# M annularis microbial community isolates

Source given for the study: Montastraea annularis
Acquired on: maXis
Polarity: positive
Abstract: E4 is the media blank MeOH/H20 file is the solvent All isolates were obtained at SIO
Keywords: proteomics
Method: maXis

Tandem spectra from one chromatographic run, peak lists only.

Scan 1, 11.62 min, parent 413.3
122.8;62
130.0;608
145.4;51
214.8;443
227.0;505
302.2;268
322.9;391
348.9;391
368.9;402
371.2;587
371.2;330
373.2;391
391.1;340
411.3;360
413.3;999
413.3;391
413.6;587

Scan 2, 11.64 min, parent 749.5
184.9;317
197.1;309
226.9;341
227.0;349
241.0;292
243.9;455
271.0;390
336.9;260
352.9;268
362.9;333
376.2;341
426.3;284
437.8;268
459.9;398
483.3;414
488.3;260
500.8;317
504.8;357
526.7;414
549.8;398
575.7;357
610.9;276
619.2;390
638.8;349
639.9;317
649.3;325
661.8;366
662.8;276
670.2;349
677.4;276
706.8;268
707.8;357
715.3;276
747.6;284
749.5;999
749.5;772

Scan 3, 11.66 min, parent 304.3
97.7;56
125.1;49
212.2;281
213.2;102
238.0;71
261.1;176
275.1;90
290.2;108
292.2;145
302.1;99
302.3;40
304.3;999

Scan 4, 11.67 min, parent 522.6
152.0;189
159.0;189
184.9;140
206.8;183
227.0;244
227.0;122
245.1;201
251.8;165
277.2;274
280.8;152
298.4;152
317.2;128
318.0;219
320.9;158
338.9;219
385.2;353
386.3;158
388.9;146
390.8;189
405.8;256
413.3;225
452.8;189
453.2;171
453.9;250
454.2;165
455.1;97
455.2;317
456.1;91
458.8;165
458.8;244
509.4;213
519.3;128
519.8;347
520.3;250
522.3;219
522.6;999

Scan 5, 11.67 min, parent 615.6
207.1;309
240.9;455
241.0;349
241.9;357
252.9;382
262.9;374
296.4;284
304.0;300
318.3;292
331.9;341
345.2;349
348.8;390
362.8;366
371.2;300
378.9;333
385.2;422
398.9;292
412.9;325
419.9;309
442.1;341
483.9;341
525.3;439
528.4;309
531.2;325
549.8;439
556.4;309
571.4;341
582.3;455
583.4;349
598.9;284
604.6;439
612.2;292
613.4;349
615.4;284
615.5;341
615.6;999

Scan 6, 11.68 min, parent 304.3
126.0;148
131.0;77
144.1;39
192.1;211
212.2;193
213.2;144
225.1;141
237.0;193
238.9;130
291.0;88
299.0;106
304.1;102
304.1;98
304.3;999

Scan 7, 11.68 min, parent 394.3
105.2;97
121.0;83
134.1;73
137.1;43
142.9;81
159.0;89
163.2;75
188.0;102
214.9;28
225.1;61
227.0;61
227.3;73
251.1;63
256.9;93
257.9;73
277.2;95
323.3;93
324.3;79
355.1;47
372.6;59
391.0;45
392.3;89
394.1;18
394.2;73
394.3;999
394.5;20
394.6;28
394.6;24

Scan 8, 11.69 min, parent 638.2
159.0;999
198.0;371
216.9;352
227.0;714
227.9;485
229.0;409
251.2;447
268.0;419
283.3;523
294.9;419
301.2;457
362.9;390
363.9;447
364.9;419
365.0;561
366.2;428
371.2;485
390.9;352
391.8;352
407.3;628
430.9;647
431.0;400
437.2;419
444.9;447
460.8;390
469.2;409
504.3;438
510.3;352
515.4;438
550.3;542
554.9;419
595.8;400
635.1;809
635.4;590
636.1;438
636.4;419

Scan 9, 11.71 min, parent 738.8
96.1;314
135.0;443
164.0;443
195.1;451
227.0;395
228.0;322
308.9;330
313.3;306
329.2;524
362.9;346
396.1;395
420.8;282
432.9;362
436.2;282
436.8;362
437.2;282
447.9;346
462.1;314
469.9;330
533.1;451
560.7;282
569.3;322
571.9;387
601.9;282
605.9;298
606.3;306
638.3;362
661.2;427
676.8;282
692.3;387
692.7;322
698.5;491
735.5;862
736.5;999
738.5;637
738.6;290

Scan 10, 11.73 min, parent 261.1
131.1;51
135.0;179
136.1;202
146.5;144
155.3;183
199.1;229
219.1;155
248.1;198
248.2;128
261.0;163
261.1;999
261.2;124
261.4;51

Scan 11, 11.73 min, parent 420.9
147.0;254
177.1;352
214.0;336
216.9;639
222.9;401
226.9;540
227.5;131
234.8;246
240.9;147
241.9;598
245.9;254
260.9;352
262.9;377
263.9;246
266.0;254
273.2;393
280.9;123
287.1;328
308.9;516
308.9;270
309.9;549
312.9;328
331.0;360
352.9;254
360.9;270
372.3;319
374.3;336
376.9;254
378.9;279
382.3;287
387.4;295
418.3;254
419.2;237
419.3;999
421.2;270
421.3;303

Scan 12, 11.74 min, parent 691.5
133.0;320
135.0;328
159.0;320
197.0;336
218.9;352
226.9;999
243.0;400
268.0;480
273.2;296
285.9;320
329.2;320
352.9;288
360.1;536
371.2;352
381.3;312
391.9;519
407.8;344
422.0;296
432.4;384
445.9;320
466.4;384
469.9;328
472.8;328
474.8;440
486.9;304
486.9;368
488.9;288
531.4;424
554.8;304
559.8;431
583.8;352
609.9;328
616.3;392
689.5;759
691.5;791
691.5;384

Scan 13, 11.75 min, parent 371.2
135.0;289
155.8;79
169.5;245
170.7;272
181.5;88
204.4;88
216.9;315
232.9;228
237.0;307
266.0;272
282.9;561
283.3;184
283.8;298
291.5;149
295.9;491
323.9;403
324.3;166
329.3;464
330.2;315
351.1;166
353.0;447
368.4;999
369.2;245
369.3;280
369.4;237
369.4;579
371.2;999
371.2;508
371.2;438
371.3;359

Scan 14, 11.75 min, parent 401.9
114.5;198
129.0;339
130.0;999
131.0;368
192.0;292
198.0;292
200.5;217
227.0;339
249.9;368
266.0;801
268.0;311
294.2;349
343.1;368
343.2;509
348.8;471
389.2;481
399.2;283
399.3;386
400.2;377
400.3;424

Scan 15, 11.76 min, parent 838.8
106.1;409
159.0;309
218.9;221
226.9;999
227.0;270
243.9;232
294.9;248
362.9;254
378.2;287
385.8;243
414.9;281
431.9;287
437.3;243
451.8;243
458.8;221
487.3;232
489.8;243
498.9;287
506.3;320
524.8;215
541.8;270
552.1;221
552.8;287
566.9;315
577.4;248
594.8;243
594.8;260
702.9;265
733.8;221
735.8;232
736.2;254
742.7;243
761.4;221
765.7;260
789.4;254
789.8;260

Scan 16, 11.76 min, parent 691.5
107.0;458
159.0;416
214.7;541
216.9;375
227.0;947
249.2;375
266.0;364
267.0;437
313.2;666
323.9;624
352.9;395
354.9;500
362.9;448
417.9;427
418.9;500
437.3;489
453.2;416
455.9;635
468.1;385
488.9;416
489.8;427
544.1;406
571.7;520
576.9;375
580.8;520
598.4;500
610.2;354
612.8;364
618.3;406
620.9;520
622.4;458
644.5;458
656.4;364
668.7;375
689.2;416
691.5;999

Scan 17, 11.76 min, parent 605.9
149.0;778
159.0;428
160.0;597
196.9;428
199.0;519
221.6;480
226.9;597
239.1;402
261.9;441
264.9;545
266.9;636
267.0;441
299.0;714
302.9;571
322.5;506
333.2;545
336.8;454
339.0;532
350.9;584
355.1;519
360.8;428
362.9;558
398.2;467
401.0;428
401.9;649
458.8;441
486.3;571
489.0;597
514.8;441
536.8;623
537.4;428
539.4;467
540.7;727
558.7;415
602.4;428
603.4;999

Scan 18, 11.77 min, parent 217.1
96.9;112
113.5;283
113.9;263
193.0;322
215.1;197
216.8;184
217.0;270
217.1;999
217.2;315

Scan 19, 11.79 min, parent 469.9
95.4;246
130.0;666
139.4;333
172.1;214
174.1;309
226.9;571
259.1;238
266.0;999
267.0;190
268.0;349
300.9;270
314.0;246
333.9;222
333.9;404
373.3;230
384.3;135
401.1;262
404.8;119
422.8;246
464.1;87
466.8;404
467.3;436
467.8;389
468.3;412
470.2;333

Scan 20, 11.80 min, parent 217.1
98.4;144
134.1;88
200.9;167
215.2;102
215.3;102
215.5;33
217.1;999
217.2;102

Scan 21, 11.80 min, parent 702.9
161.0;259
168.2;265
189.1;247
219.2;290
227.0;999
228.0;333
240.9;345
270.0;247
315.9;296
321.8;228
328.9;296
362.8;259
362.9;376
386.8;228
430.9;703
431.0;234
431.1;296
464.8;253
492.8;240
498.9;475
501.8;259
556.9;333
558.8;296
562.4;333
564.4;259
566.9;389
633.3;234
671.4;259
674.5;240
683.5;259
699.0;222
699.5;290
699.6;228
699.9;234
700.0;444
700.5;247

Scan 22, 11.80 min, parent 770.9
159.0;474
185.0;424
200.9;494
215.1;414
217.1;605
226.9;827
258.2;636
267.0;404
271.1;404
304.0;515
362.9;646
401.4;626
402.8;515
409.9;444
419.9;474
429.2;747
430.9;827
467.8;444
470.8;424
498.9;575
504.7;515
554.7;464
567.9;424
586.6;434
634.9;999
643.1;494
649.1;596
672.5;404
673.3;494
679.8;838
695.3;454
701.9;504
702.9;585
735.5;424
758.0;605
767.7;434

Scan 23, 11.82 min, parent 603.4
159.0;187
162.9;173
208.0;226
227.0;600
243.9;230
266.0;235
272.0;183
272.2;187
280.9;230
287.2;230
302.7;279
362.9;298
400.9;221
401.9;192
404.8;259
414.8;173
420.8;240
420.9;207
430.9;221
441.3;283
453.4;230
464.9;221
469.9;999
475.3;197
490.9;187
507.8;183
517.4;216
537.9;250
569.9;216
570.9;216
599.4;216
601.4;307
601.5;346
601.5;269
603.4;581
603.5;178

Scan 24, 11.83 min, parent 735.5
171.1;415
218.9;494
227.0;999
277.7;404
303.0;516
362.9;864
389.3;516
399.9;494
402.0;449
425.2;572
430.9;662
490.8;427
491.3;449
496.7;483
498.9;438
503.8;438
513.3;528
531.9;528
536.9;471
552.5;427
599.2;427
600.8;606
636.3;449
640.8;415
646.8;595
647.2;415
648.4;404
648.9;449
653.8;617
656.0;427
690.8;460
693.3;617
699.0;471
733.5;415
733.6;460
735.5;898

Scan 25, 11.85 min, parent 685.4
146.0;227
159.0;323
227.0;443
243.0;221
309.9;197
322.9;323
324.3;353
352.8;197
362.9;215
366.9;305
370.9;287
381.2;233
382.8;197
420.9;215
425.4;197
447.3;299
457.8;317
465.2;335
482.3;185
482.8;203
502.9;215
505.8;209
514.8;185
529.8;269
566.8;257
573.8;233
596.7;185
620.6;341
622.7;227
642.8;245
643.8;191
650.9;299
683.5;221
683.9;227
685.4;999
685.5;185

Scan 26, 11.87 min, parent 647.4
134.9;224
182.0;272
226.9;469
227.0;449
228.0;279
243.9;367
266.0;455
312.9;299
330.9;292
335.2;292
348.9;292
362.9;245
378.9;238
380.2;320
405.8;313
422.8;224
430.9;306
443.9;238
446.9;231
447.6;299
447.9;224
468.9;374
515.9;272
515.9;374
535.8;251
565.0;265
569.8;279
578.4;340
602.4;299
602.8;530
607.4;272
609.9;299
612.4;251
637.8;231
645.5;299
647.4;999

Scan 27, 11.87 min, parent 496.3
121.8;162
131.4;116
136.0;78
159.0;156
179.2;89
212.9;81
227.0;999
228.0;164
235.0;108
261.9;102
266.2;121
294.9;183
296.0;86
319.8;118
325.1;124
357.2;124
357.7;97
359.0;86
362.9;703
363.9;81
400.8;97
412.9;92
430.9;447
431.0;102
436.3;92
450.3;89
455.4;100
457.1;94
458.2;97
462.8;102
490.8;83
493.2;116
493.3;97
494.6;102
496.3;186
496.6;78

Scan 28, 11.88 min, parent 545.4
203.1;196
216.9;243
226.9;331
229.0;344
255.9;209
256.1;216
262.1;223
271.0;283
305.2;230
305.2;310
325.0;230
339.0;169
341.0;338
342.9;344
365.2;277
366.9;209
382.4;250
400.9;162
410.2;250
429.5;216
432.9;162
457.3;290
457.8;196
476.1;263
477.4;243
479.4;169
481.3;155
529.3;297
531.3;297
535.5;230
543.4;439
543.4;310
543.5;250
545.3;250
545.4;999
545.6;459

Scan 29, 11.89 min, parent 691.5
133.0;575
210.9;318
216.8;380
216.9;318
227.0;831
227.0;336
252.9;354
266.0;424
361.9;318
394.8;345
405.8;318
430.9;362
432.6;318
444.8;345
445.8;389
485.3;380
488.9;336
522.8;362
527.3;354
527.4;354
555.0;486
562.1;362
575.8;380
576.4;345
586.7;371
591.3;327
602.3;513
602.8;460
629.7;327
635.8;407
688.6;336
689.3;345
689.5;610
689.6;336
691.2;362
691.5;999

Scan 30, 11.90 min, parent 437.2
149.7;350
166.8;289
184.9;403
222.9;386
232.9;202
233.1;263
237.0;359
270.0;280
302.9;377
308.9;280
357.1;298
360.3;131
371.2;473
372.2;491
386.8;254
389.2;377
394.3;342
395.3;272
419.9;368
428.8;473
435.3;359
435.5;131
435.7;412
436.9;140
437.2;298
437.2;999
437.3;421
437.4;166

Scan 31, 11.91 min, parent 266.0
130.0;999
130.0;327
133.0;240
157.1;384
192.0;384
198.0;403
218.9;442
219.5;115
229.9;279
244.9;317
264.1;375
265.9;375
266.2;221
266.3;154

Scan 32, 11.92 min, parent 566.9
158.6;130
159.0;562
212.6;147
227.0;999
227.0;195
227.1;78
229.0;156
240.8;147
252.9;125
259.9;156
262.9;238
284.8;203
286.5;121
294.9;285
302.9;182
319.1;134
322.9;208
362.8;151
362.9;735
363.0;104
363.9;121
364.9;121
413.3;195
427.9;160
430.9;415
431.7;87
431.9;160
458.9;130
497.8;87
522.9;164
533.4;402
547.3;143
563.4;190
564.3;112
565.4;156
566.6;121

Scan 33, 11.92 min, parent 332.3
130.0;194
164.1;204
198.0;331
221.4;66
226.9;133
239.3;117
243.1;127
260.1;209
266.0;245
280.1;194
289.1;127
330.2;117
332.2;173
332.3;999

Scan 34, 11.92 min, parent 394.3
134.1;283
135.1;289
150.5;194
198.0;239
226.9;50
243.9;261
257.1;250
281.2;178
284.2;33
294.2;72
319.3;205
323.3;155
346.2;283
352.1;183
367.9;244
392.2;233
394.3;999
394.6;61

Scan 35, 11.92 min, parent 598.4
159.0;495
197.0;327
227.0;734
228.0;345
243.9;274
286.7;362
294.9;999
302.9;389
323.8;300
329.9;292
360.9;318
362.9;300
371.2;327
393.9;300
393.9;292
397.2;433
398.9;398
402.0;300
402.8;389
409.3;336
422.9;327
430.9;327
431.9;292
461.9;310
464.9;283
469.9;796
491.3;310
562.4;318
595.4;398
595.5;354
596.3;407
596.4;654
596.6;389
598.4;354
598.4;504
598.6;300

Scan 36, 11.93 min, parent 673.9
130.0;343
159.0;252
169.5;328
227.0;313
254.0;313
266.0;999
266.9;305
267.0;275
269.0;313
278.8;297
278.9;275
318.8;290
319.2;275
362.9;938
363.0;313
374.2;267
400.9;290
403.3;252
405.9;297
423.8;259
431.9;297
469.9;389
475.3;412
527.9;282
541.9;290
543.1;290
565.8;259
570.8;259
590.8;275
594.3;275
606.4;343
608.3;305
612.6;305
612.8;397
643.4;336
673.9;267

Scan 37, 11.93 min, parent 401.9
130.0;546
182.0;402
196.9;206
198.0;330
216.9;350
227.0;422
266.0;999
267.2;268
267.7;144
269.0;391
283.3;391
299.5;206
303.9;185
319.9;350
321.2;371
327.9;288
328.0;175
331.3;237
337.3;422
337.4;113
341.1;288
342.4;175
381.9;216
395.4;216
396.7;299
399.2;216
399.2;227
399.3;402
399.3;443
399.5;155
400.2;484
400.3;422
400.3;391
401.5;124
402.2;196
402.3;422

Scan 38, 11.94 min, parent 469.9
130.0;285
131.0;300
172.1;307
182.0;300
198.0;121
219.2;200
226.2;257
227.0;250
238.0;271
243.9;285
266.0;999
266.0;300
267.0;314
269.3;293
278.0;235
285.0;257
303.6;300
324.9;107
330.2;271
336.9;314
341.2;243
364.8;235
371.2;114
382.0;171
386.8;43
401.9;200
422.0;264
423.2;285
428.2;357
467.3;385
467.4;285
467.8;564
468.3;392

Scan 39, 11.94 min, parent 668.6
107.4;392
111.5;441
133.1;490
135.0;353
159.0;421
176.0;568
199.1;343
227.0;725
227.0;441
228.0;372
257.0;382
259.9;392
262.9;431
284.3;460
307.9;421
311.3;999
312.3;637
334.0;382
352.8;460
380.2;431
401.9;362
410.9;333
430.9;392
461.9;382
462.9;401
482.8;372
488.8;362
529.9;598
555.4;480
561.4;480
574.8;353
589.8;411
605.9;362
646.6;353
665.6;500
668.6;431

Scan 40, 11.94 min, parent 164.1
119.4;198
120.1;574
132.1;386
133.1;366
146.1;504
147.1;772
148.1;396
162.1;534
162.1;831
164.1;999
